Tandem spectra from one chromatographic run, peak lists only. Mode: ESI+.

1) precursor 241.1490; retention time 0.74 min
<peaks>
	109.0650/62
	122.0869/56
	124.0736/100
	126.0903/98
	141.1053/94
	163.0984/65
	165.1003/58
	196.1071/73
	221.1308/85
	222.1147/83
</peaks>

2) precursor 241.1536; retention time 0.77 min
<peaks>
	110.0714/12
	140.0695/5
	167.1217/6
	177.0646/11
	210.1224/6
	212.0278/5
	220.0647/6
	222.1140/6
	225.0823/9
	241.1532/100
</peaks>

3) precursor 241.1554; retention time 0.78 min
<peaks>
	108.0415/5
	138.0554/4
	147.0659/5
	156.0724/4
	197.1323/4
	197.1684/5
	214.1473/4
	222.0771/7
	223.1263/4
	241.1539/100
</peaks>

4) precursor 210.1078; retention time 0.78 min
<peaks>
	75.0292/47
	87.0467/85
	103.0396/100
	133.0836/48
	163.0936/74
	175.1035/56
	182.0955/44
	188.0544/57
	191.0932/61
	195.1188/64
</peaks>

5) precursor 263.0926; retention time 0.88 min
<peaks>
	84.0367/8
	122.0696/35
	149.0857/9
	218.0928/9
	236.0919/8
	243.9369/9
	244.0986/11
	254.1113/8
	258.0333/8
	263.0955/100
</peaks>

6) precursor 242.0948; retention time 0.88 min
<peaks>
	142.0880/100
	150.0535/59
	162.0432/59
	165.0109/48
	180.0648/46
	183.1763/71
	198.0582/50
	198.0801/84
	206.1187/86
	212.9323/52
</peaks>

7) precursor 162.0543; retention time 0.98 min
<peaks>
	127.9567/9
	144.0422/16
	153.0263/13
	162.0562/100
</peaks>

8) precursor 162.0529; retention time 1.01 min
<peaks>
	84.9537/6
	89.0577/8
	101.0663/9
	116.9441/6
	144.0130/8
	144.0444/30
	145.0471/8
	160.0728/6
	162.0565/100
</peaks>

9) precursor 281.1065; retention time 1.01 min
<peaks>
	123.0813/100
	131.0041/17
	135.0837/10
	138.0898/11
	153.0321/10
	166.0711/10
	178.0090/10
	227.2054/11
	263.1370/10
	281.1056/84
</peaks>

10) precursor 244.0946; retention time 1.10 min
<peaks>
	96.0429/8
	123.0434/9
	142.0498/9
	143.0345/9
	152.0716/8
	184.1043/10
	189.1245/8
	226.1408/8
	227.0735/11
	244.0962/100
</peaks>

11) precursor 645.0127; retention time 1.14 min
<peaks>
	130.0503/81
	131.0867/86
	135.0018/67
	284.0959/67
	332.0940/70
	374.9793/93
	429.1469/74
	457.9146/100
	538.0378/65
	645.0215/95
</peaks>

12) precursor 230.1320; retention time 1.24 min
<peaks>
	86.0950/100
	114.0562/40
	125.0640/33
	132.0776/33
	168.1034/33
	173.0803/47
	173.1050/33
	200.0646/48
	215.0922/75
	216.0958/71
</peaks>

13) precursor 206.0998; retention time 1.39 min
<peaks>
	115.0550/7
	118.0620/10
	132.0793/10
	144.0802/13
	146.0598/41
	147.0601/6
	159.0876/12
	170.0583/11
	188.0699/100
	189.0748/11
</peaks>

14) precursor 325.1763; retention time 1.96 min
<peaks>
	146.0950/13
	182.0811/17
	183.1137/17
	225.1208/25
	227.1017/17
	237.0627/19
	285.0727/15
	309.1122/13
	321.0024/13
	325.1733/100
</peaks>

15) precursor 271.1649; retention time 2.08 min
<peaks>
	83.0508/5
	136.0736/10
	154.0936/6
	203.0790/4
	209.0791/4
	209.1020/4
	211.0889/4
	223.0955/5
	225.1627/4
	271.1659/100
</peaks>

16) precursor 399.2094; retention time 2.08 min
<peaks>
	212.1154/10
	223.0739/11
	245.1075/12
	259.1194/11
	299.1559/24
	335.1562/12
	390.1573/12
	396.6843/11
	397.1858/17
	399.2109/100
</peaks>

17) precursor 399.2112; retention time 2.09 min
<peaks>
	206.0952/9
	249.1232/8
	263.1260/9
	268.1417/9
	287.0324/8
	304.1586/12
	315.0567/8
	315.0767/11
	397.2165/10
	399.2119/100
</peaks>

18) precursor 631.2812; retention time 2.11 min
<peaks>
	141.0538/31
	176.2243/15
	201.0755/41
	219.0949/24
	231.1228/31
	287.1094/15
	291.1432/100
	292.1458/24
	323.1354/21
	438.2138/16
</peaks>

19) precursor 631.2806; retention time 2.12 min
<peaks>
	141.0542/83
	177.0753/14
	183.0682/14
	201.0735/38
	213.1091/22
	231.1210/59
	273.1329/30
	291.1423/100
	293.1502/14
	309.1317/16
</peaks>

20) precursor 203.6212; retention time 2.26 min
<peaks>
	80.0583/18
	84.0822/98
	91.0548/100
	116.0693/79
	117.0701/27
	118.0713/14
	127.1241/11
	128.1313/19
	181.1190/20
	195.1118/14
</peaks>

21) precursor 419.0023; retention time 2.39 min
<peaks>
	127.0417/12
	132.0674/12
	163.0162/16
	183.0259/15
	238.9885/12
	401.2357/32
	416.9930/11
	417.1403/15
	417.1717/18
	419.0055/100
</peaks>

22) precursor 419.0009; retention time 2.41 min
<peaks>
	121.0056/11
	200.9896/15
	221.0193/11
	221.1269/14
	226.9949/12
	238.9816/11
	400.1688/13
	401.2404/15
	417.1714/17
	419.0032/100
</peaks>

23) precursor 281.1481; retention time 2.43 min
<peaks>
	85.0537/7
	96.0434/15
	107.0469/8
	122.0709/8
	151.0975/8
	159.0708/10
	194.0869/8
	235.1781/10
	237.1421/8
	281.1492/100
</peaks>

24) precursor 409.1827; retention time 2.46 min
<peaks>
	205.0917/4
	239.0542/3
	270.2780/3
	349.1805/4
	358.1057/3
	387.1814/3
	390.1746/3
	391.1894/3
	407.1901/31
	409.1842/100
</peaks>

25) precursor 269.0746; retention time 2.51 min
<peaks>
	92.0496/18
	108.0423/19
	133.0642/13
	156.0099/100
	177.0195/9
	180.1075/7
	195.0470/22
	245.1351/9
	252.1246/8
	267.1681/7
</peaks>

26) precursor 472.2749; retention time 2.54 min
<peaks>
	87.0438/4
	89.0596/13
	111.0428/6
	131.0712/5
	133.0847/6
	155.0695/6
	455.2496/100
	456.2516/23
	457.2522/5
	472.2763/23
</peaks>

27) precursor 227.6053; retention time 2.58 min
<peaks>
	145.0181/18
	161.0642/59
	163.0265/13
	180.1069/24
	181.0404/21
	183.0770/25
	189.0397/35
	196.0879/17
	205.0922/100
	207.0558/57
</peaks>

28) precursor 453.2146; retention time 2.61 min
<peaks>
	393.2108/11
	451.2143/100
	453.2122/10
</peaks>

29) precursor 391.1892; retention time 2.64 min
<peaks>
	132.0751/10
	170.0603/11
	246.1191/14
	255.0593/9
	265.9365/9
	273.1259/45
	291.1354/14
	326.1173/9
	360.1507/9
	391.1880/100
</peaks>

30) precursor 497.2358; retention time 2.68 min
<peaks>
	110.0679/3
	126.0555/2
	163.0844/2
	263.0777/3
	289.0858/2
	472.1673/3
	494.2226/6
	494.6691/3
	495.2417/19
	497.2361/100
</peaks>

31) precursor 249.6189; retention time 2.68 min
<peaks>
	145.0185/14
	161.0660/31
	163.0293/11
	183.0775/10
	189.0418/13
	205.0913/18
	207.0562/24
	227.1037/100
	229.1036/11
	233.0678/23
</peaks>

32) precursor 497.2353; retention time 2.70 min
<peaks>
	437.2319/13
	495.2423/100
	497.2362/69
</peaks>

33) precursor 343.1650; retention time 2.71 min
<peaks>
	96.0430/21
	146.0607/10
	166.0887/11
	192.0651/19
	231.0839/9
	265.0872/24
	282.0795/8
	295.1543/9
	297.1109/22
	343.1645/100
</peaks>

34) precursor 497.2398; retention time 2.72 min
<peaks>
	437.2369/10
	495.2410/100
	497.2346/15
</peaks>

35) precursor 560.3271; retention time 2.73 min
<peaks>
	89.0598/27
	133.0865/21
	155.0720/13
	177.1151/9
	221.1364/11
	349.1782/7
	543.3022/97
	544.3018/26
	558.3065/8
	560.3302/100
</peaks>

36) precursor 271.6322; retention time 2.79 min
<peaks>
	145.0176/16
	161.0648/22
	163.0267/20
	183.0755/31
	205.0922/22
	207.0547/41
	227.1009/18
	233.0683/27
	249.1159/100
	251.0779/33
</peaks>

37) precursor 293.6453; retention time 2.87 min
<peaks>
	161.0650/40
	189.0420/29
	207.0538/65
	227.1089/30
	233.0691/49
	240.1129/28
	249.1158/60
	251.0770/43
	271.1290/100
	277.0995/32
</peaks>

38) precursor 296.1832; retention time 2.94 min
<peaks>
	80.0536/15
	89.0579/62
	102.0672/48
	107.0671/9
	124.0818/22
	133.0859/100
	134.0934/9
	155.0979/17
	177.1126/35
	199.1182/9
</peaks>

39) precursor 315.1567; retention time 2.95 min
<peaks>
	89.0593/7
	161.0667/5
	177.1120/5
	183.0774/6
	207.0562/6
	233.0702/9
	251.0769/8
	277.0968/7
	293.1460/12
	315.1565/100
</peaks>

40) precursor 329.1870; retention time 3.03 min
<peaks>
	89.0600/100
	133.0847/64
	144.0746/19
	166.0870/41
	211.0744/65
	225.0920/27
	249.0949/19
	253.0856/66
	277.0863/38
	295.0949/94
</peaks>

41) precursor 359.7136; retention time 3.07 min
<peaks>
	89.0597/100
	133.0852/91
	144.0773/42
	166.0903/47
	177.1115/42
	188.1048/26
	210.1162/15
	232.1305/19
	340.7068/20
	351.2003/32
</peaks>

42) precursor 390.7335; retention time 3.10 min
<peaks>
	87.0447/23
	89.0594/100
	133.0849/90
	155.0748/22
	177.1132/52
	197.1087/21
	219.1196/24
	285.1605/26
	359.1864/35
	382.2201/32
</peaks>

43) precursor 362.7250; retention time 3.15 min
<peaks>
	80.0547/8
	87.0427/8
	89.0598/90
	102.0683/16
	124.0820/15
	133.0850/100
	155.0976/25
	177.1124/38
	199.1245/10
	221.1395/11
</peaks>

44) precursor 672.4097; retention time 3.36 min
<peaks>
	89.0595/95
	133.0853/100
	177.1119/46
	393.2095/26
	655.3892/32
	663.8976/81
	664.4006/62
	664.9048/30
	666.3743/77
	672.4104/44
</peaks>

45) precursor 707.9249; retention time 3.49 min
<peaks>
	87.0453/26
	89.0594/100
	133.0845/78
	175.0996/16
	177.1134/38
	283.1712/24
	699.4143/43
	699.9144/37
	700.4266/16
	707.9239/78
</peaks>

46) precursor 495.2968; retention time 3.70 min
<peaks>
	396.3257/60
	397.3291/17
	414.3363/100
	415.3414/27
	416.3409/4
	495.2959/20
</peaks>

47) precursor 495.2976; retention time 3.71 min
<peaks>
	133.0859/8
	177.1123/6
	396.3261/63
	397.3293/17
	414.3369/100
	415.3395/30
	416.3429/5
	461.2562/6
	479.2641/10
	495.2952/22
</peaks>

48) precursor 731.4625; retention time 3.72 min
<peaks>
	89.0595/49
	133.0865/54
	134.0902/12
	177.1122/35
	221.1387/16
	722.9462/27
	723.4503/14
	723.9526/19
	724.4492/11
	731.4634/100
</peaks>

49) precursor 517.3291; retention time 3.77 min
<peaks>
	89.0594/100
	102.0671/24
	124.0811/23
	133.0853/93
	146.0951/20
	155.0994/23
	177.1120/67
	215.1281/28
	221.1387/37
	243.1507/23
</peaks>

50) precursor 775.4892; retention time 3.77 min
<peaks>
	89.0600/30
	133.0848/52
	157.0892/10
	175.0976/10
	177.1142/14
	188.1031/10
	221.1330/9
	234.1292/8
	766.9792/22
	775.4852/100
</peaks>

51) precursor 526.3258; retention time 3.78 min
<peaks>
	89.0602/68
	124.0806/15
	133.0855/100
	155.1002/16
	166.0908/15
	177.1129/53
	199.1249/20
	221.1385/27
	243.1503/16
	265.1645/13
</peaks>

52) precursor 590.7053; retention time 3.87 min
<peaks>
	87.0424/23
	89.0597/100
	124.0814/30
	133.0847/75
	155.0982/23
	177.1123/73
	178.1128/20
	221.1357/36
	287.1749/24
	466.2380/18
</peaks>

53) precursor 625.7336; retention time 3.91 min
<peaks>
	89.0601/13
	133.0875/20
	177.1134/10
	245.9375/10
	331.9527/9
	477.9843/9
	540.0052/18
	622.0280/100
	623.0302/55
	624.0379/10
</peaks>

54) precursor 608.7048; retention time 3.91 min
<peaks>
	89.0596/90
	124.0820/34
	133.0845/93
	155.1005/31
	177.1106/100
	180.1036/63
	199.1246/40
	221.1372/45
	243.1470/19
	303.1711/62
</peaks>

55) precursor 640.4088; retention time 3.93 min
<peaks>
	89.0584/52
	133.0861/100
	166.0882/31
	177.1113/57
	221.1384/36
	243.1517/24
	634.7270/26
	635.0638/32
	636.3865/32
	640.4117/34
</peaks>

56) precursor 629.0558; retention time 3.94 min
<peaks>
	80.0550/16
	89.0597/43
	102.0701/13
	133.0864/100
	177.1109/38
	199.1279/25
	221.1400/20
	254.1416/13
	327.1975/17
	351.8958/12
</peaks>

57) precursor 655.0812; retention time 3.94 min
<peaks>
	89.0606/100
	124.0849/37
	133.0867/82
	177.1096/71
	243.1544/22
	256.1107/19
	650.0682/21
	651.4050/31
	651.7134/19
	655.0858/43
</peaks>

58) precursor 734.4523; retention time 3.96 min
<peaks>
	89.0532/12
	133.0840/28
	215.1300/100
	217.1203/12
	241.1487/13
	260.1593/13
	331.2012/11
	717.3970/13
	732.9105/18
	734.4570/61
</peaks>

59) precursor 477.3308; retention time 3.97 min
<peaks>
	89.0612/18
	124.0800/9
	133.0875/9
	146.0957/9
	177.1097/11
	221.1419/10
	309.2565/17
	355.2677/18
	459.2115/11
	477.3311/100
</peaks>

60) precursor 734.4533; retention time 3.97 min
<peaks>
	89.0602/21
	177.1132/42
	215.1278/95
	259.1564/20
	303.1843/24
	347.1982/19
	355.1694/24
	717.4210/20
	731.9240/19
	734.4614/100
</peaks>

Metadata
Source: Homo sapiens
Acquired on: maXis impact HD
Method: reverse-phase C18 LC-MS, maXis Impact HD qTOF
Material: stool (fecal swab)
Extract: 90% ethanol-water
Study: American Gut Phase 1 - Metabolomics
Repository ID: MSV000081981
